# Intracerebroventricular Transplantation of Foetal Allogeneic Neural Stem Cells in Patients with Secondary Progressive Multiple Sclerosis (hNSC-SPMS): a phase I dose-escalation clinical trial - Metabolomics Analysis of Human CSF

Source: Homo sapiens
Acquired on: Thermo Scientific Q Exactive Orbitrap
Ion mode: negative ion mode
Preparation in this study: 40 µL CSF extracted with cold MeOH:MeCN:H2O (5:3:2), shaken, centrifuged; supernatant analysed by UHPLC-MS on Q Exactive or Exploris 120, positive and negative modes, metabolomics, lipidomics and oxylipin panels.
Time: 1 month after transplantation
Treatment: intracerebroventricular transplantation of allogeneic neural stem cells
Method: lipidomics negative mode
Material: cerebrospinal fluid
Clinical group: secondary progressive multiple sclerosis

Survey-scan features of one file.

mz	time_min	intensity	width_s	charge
139.075	1.33	7.4e3	3	-
150.066	1.34	8.4e4	2	-
169.097	1.34	5.9e4	61	-
165.066	1.34	4.8e4	82	-
447.082	1.34	1.7e4	7	-
209.067	1.34	1.5e4	2	-
185.082	1.34	1.0e4	4	-
343.037	1.34	8.4e4	77	-
283.049	1.34	1.9e4	7	-
171.019	1.34	1.6e4	3	-
225.757	1.34	1.5e4	3	-
154.061	1.34	1.4e4	5	-
157.051	1.34	1.4e4	4	-
184.108	1.34	1.2e4	12	-
141.055	1.34	8.2e3	4	-
171.138	1.35	7.3e4	114	-
154.106	1.35	1.5e4	15	-
127.000	1.35	9.3e3	4	-
447.134	1.36	7.1e4	4	-
146.965	1.36	6.8e4	4	-
157.035	1.36	4.7e4	71	-
497.167	1.36	2.9e4	13	-
223.133	1.36	2.4e4	6	-
223.107	1.36	1.8e4	16	-
190.985	1.36	1.8e4	14	-
164.082	1.36	7.6e4	2	-
499.090	1.36	2.5e4	11	-
198.124	1.36	2.4e4	13	-
214.144	1.36	2.3e4	5	-
282.995	1.36	2.1e4	11	-
195.077	1.36	1.7e4	3	-
177.968	1.36	1.5e4	26	-
158.071	1.36	1.4e4	4	-
178.061	1.36	1.1e4	2	-
377.985	1.37	2.1e4	9	-
360.017	1.37	1.9e4	3	-
200.082	1.37	1.4e4	4	-
150.008	1.38	7.3e4	16	-
140.071	1.38	6.7e4	2	-
222.933	1.38	6.5e4	3	-
377.058	1.38	5.7e4	7	-
255.055	1.38	3.9e4	4	-
264.135	1.38	3.1e4	19	-
301.006	1.38	3.1e4	9	-
431.123	1.38	2.8e4	5	-
238.956	1.38	2.7e4	5	-
228.124	1.38	2.3e4	4	-
160.934	1.38	1.7e4	7	-
192.102	1.38	1.5e4	5	-
356.998	1.38	1.3e4	4	-
160.087	1.38	1.2e4	3	-
226.987	1.38	9.0e4	5	-
153.102	1.38	8.6e4	3	-
143.045	1.38	5.9e4	2	-
158.938	1.38	3.7e4	42	-
199.133	1.38	3.4e4	41	-
333.049	1.38	3.0e4	3	-
265.156	1.38	2.5e4	4	-
174.113	1.38	2.3e4	60	-
133.076	1.38	9.1e3	4	-
206.129	1.39	2.4e4	7	-
279.172	1.39	2.2e4	3	-
235.144	1.39	2.2e4	3	-
225.160	1.39	2.0e4	3	-
208.976	1.39	1.5e4	6	-
200.128	1.39	1.4e4	3	-
149.060	1.39	1.1e4	3	-
183.113	1.40	8.7e4	112	-
164.082	1.40	7.1e4	9	-
219.113	1.40	3.5e4	16	-
141.066	1.40	3.4e4	2	-
246.125	1.40	3.4e4	4	-
205.098	1.40	3.0e4	63	-
263.152	1.40	2.3e4	3	-
185.092	1.40	2.2e4	62	-
189.102	1.40	2.0e4	2	-
242.140	1.40	2.0e4	2	-
745.139	1.40	1.9e4	16	-
185.128	1.40	1.5e4	3	-
134.060	1.40	1.3e4	15	-
147.066	1.40	1.1e4	10	-
143.045	1.40	5.9e4	4	-
507.121	1.40	2.9e4	38	-
229.109	1.40	2.1e4	8	-
399.040	1.40	1.7e4	4	-
201.062	1.41	2.9e4	20	-
436.206	1.41	2.7e4	17	-
190.985	1.41	1.6e4	3	-
526.252	1.41	1.3e4	3	-
137.071	1.42	9.9e4	10	1
130.086	1.42	1.3e4	4	-
127.050	1.42	1.2e4	19	-
353.013	1.43	2.0e4	3	-
594.123	1.43	2.7e4	15	1
351.034	1.43	1.7e4	4	-
236.992	1.44	9.1e4	90	-
381.071	1.44	7.7e4	4	1
301.085	1.44	6.4e4	5	-
250.156	1.44	3.8e4	63	-
223.108	1.44	1.7e4	3	-
187.087	1.44	1.6e4	2	-
187.009	1.45	7.4e4	91	-
202.029	1.45	6.7e4	6	-
459.203	1.45	5.1e4	5	-
168.019	1.45	3.0e4	5	-
221.048	1.46	8.5e4	6	-
236.977	1.46	5.6e4	19	-
235.978	1.46	3.0e4	3	-
173.071	1.46	3.0e4	7	-
232.109	1.46	2.9e4	11	-
139.050	1.46	1.8e4	19	-
238.678	1.46	1.2e5	4	-
261.042	1.46	1.1e5	7	-
283.086	1.46	1.1e5	8	-
315.075	1.46	9.9e4	6	-
243.036	1.46	6.7e4	8	-
395.244	1.46	6.3e4	5	-
203.029	1.46	5.7e4	73	-
430.686	1.46	3.1e4	7	-
180.113	1.46	2.3e4	6	-
335.570	1.47	1.2e5	7	-
223.677	1.47	1.1e5	2	-
206.996	1.47	8.8e4	6	-
151.005	1.47	7.7e4	17	-
242.038	1.47	7.0e4	7	-
224.671	1.47	6.6e4	3	-
355.001	1.47	4.8e4	3	-
302.077	1.47	4.4e4	3	-
172.097	1.47	4.4e4	7	-
300.044	1.47	3.9e4	8	-
220.995	1.47	3.6e4	48	-
152.967	1.47	2.4e4	3	-
144.056	1.47	1.7e4	7	-
160.097	1.47	1.5e4	15	-
157.086	1.48	3.8e4	119	-
192.981	1.48	3.8e4	5	-
170.081	1.48	3.4e4	64	-
344.039	1.48	3.2e4	32	-
355.999	1.48	5.9e4	5	-
204.026	1.48	3.8e4	41	-
143.107	1.48	3.4e4	46	-
165.102	1.48	3.2e4	5	-
154.097	1.48	2.8e4	5	-
196.097	1.48	2.3e4	14	-
153.102	1.49	8.8e4	56	-
148.076	1.49	6.3e4	15	-
403.053	1.49	2.8e4	5	-
183.077	1.50	2.2e4	70	-
168.077	1.50	1.5e4	15	-
222.937	1.50	9.3e4	8	-
161.045	1.50	6.5e4	49	-
177.102	1.50	3.4e4	28	-
144.102	1.50	2.1e4	27	-
140.082	1.50	1.6e4	11	-
126.055	1.50	1.3e4	10	-
218.006	1.51	1.1e5	82	-
250.156	1.51	3.2e4	17	-
356.997	1.51	2.4e4	4	-
150.066	1.52	8.4e4	76	-
150.012	1.52	3.1e4	30	-
132.044	1.52	1.9e4	22	-
142.019	1.52	1.3e4	24	-
173.118	1.52	1.2e4	21	-
127.050	1.52	1.2e4	15	-
195.113	1.52	7.1e4	117	-
154.086	1.52	6.3e4	12	-
184.097	1.52	4.9e4	6	-
186.113	1.52	3.4e4	23	-
284.162	1.52	2.7e4	48	-
158.081	1.52	2.6e4	20	-
146.071	1.52	2.0e4	18	-
216.123	1.52	2.0e4	2	-
187.087	1.52	1.7e4	5	-
179.101	1.52	1.4e4	8	-
149.071	1.53	8.7e4	52	-
209.129	1.53	7.4e4	113	-
167.082	1.53	5.8e4	56	-
223.118	1.53	5.6e4	2	-
262.156	1.53	3.6e4	28	-
238.155	1.53	2.2e4	5	-
203.093	1.53	2.0e4	25	-
171.067	1.53	1.7e4	9	-
134.060	1.53	1.7e4	5	-
134.035	1.53	1.3e4	5	-
175.133	1.53	1.2e4	5	-
139.087	1.54	4.3e4	47	-
211.133	1.54	2.8e4	8	-
185.092	1.54	2.3e4	8	-
209.093	1.54	2.2e4	22	-
168.002	1.54	2.0e4	13	-
238.678	1.54	6.0e4	3	-
221.129	1.54	5.0e4	122	-
255.135	1.54	3.7e4	43	-
217.109	1.54	3.0e4	7	-
191.093	1.54	2.7e4	6	-
180.077	1.54	2.1e4	9	-
182.093	1.54	1.8e4	27	-
144.056	1.54	1.8e4	14	-
176.980	1.54	1.3e4	8	-
171.077	1.54	1.2e4	8	-
